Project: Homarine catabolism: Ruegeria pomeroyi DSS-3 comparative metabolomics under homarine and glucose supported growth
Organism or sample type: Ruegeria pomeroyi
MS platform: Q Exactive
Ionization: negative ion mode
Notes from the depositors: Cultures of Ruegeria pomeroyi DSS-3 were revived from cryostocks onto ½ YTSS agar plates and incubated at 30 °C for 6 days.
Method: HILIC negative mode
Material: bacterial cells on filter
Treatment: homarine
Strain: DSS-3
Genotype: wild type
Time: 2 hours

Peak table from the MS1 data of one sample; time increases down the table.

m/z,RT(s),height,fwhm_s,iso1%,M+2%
155.0453,1094,4.2e4,6,-,-
158.0352,1094,3.9e4,7,-,-
147.0302,1094,3.9e4,19,-,-
180.0772,1094,3.3e4,12,-,-
113.0345,1094,1.1e5,7,-,-
134.0713,1094,7.2e4,10,-,-
232.9243,1095,3.9e4,23,-,-
61.0165,1096,8.2e4,14,-,-
156.9389,1096,3.4e4,75,-,-
134.9809,1097,3.9e4,24,-,-
276.9318,1097,3.1e4,9,-,-
204.0887,1100,5.5e4,44,-,-
235.1211,1100,4.2e4,55,-,-
94.0398,1100,3.5e4,18,-,-
116.9584,1100,3.3e4,10,-,-
141.0659,1101,3.5e4,12,-,-
82.0479,1103,3.3e4,9,-,-
164.0821,1104,5.2e4,18,-,-
61.0042,1104,4.1e4,18,-,-
104.0242,1106,5.1e4,30,-,-
228.9316,1106,3.3e4,26,-,-
100.9449,1106,3.2e4,19,-,-
105.9348,1107,4.6e4,36,-,-
61.0267,1107,4.5e4,12,-,-
115.0025,1107,3.6e4,12,-,-
108.0191,1108,2.1e5,17,-,-
172.0621,1108,1.2e5,8,-,-
108.0555,1108,1.1e5,7,-,-
166.0613,1108,1.1e5,14,-,-
94.0035,1108,1.1e5,7,-,-
127.0502,1108,1.0e5,6,-,-
123.0189,1108,1.0e5,14,-,-
69.0081,1108,9.4e4,9,-,-
134.0713,1108,9.3e4,12,-,-
98.0348,1108,9.2e4,7,-,-
76.9868,1108,7.2e4,16,-,-
158.0463,1108,6.4e4,12,-,-
61.0153,1108,6.4e4,16,-,-
126.0298,1108,6.0e4,5,-,-
165.0773,1108,5.8e4,28,-,-
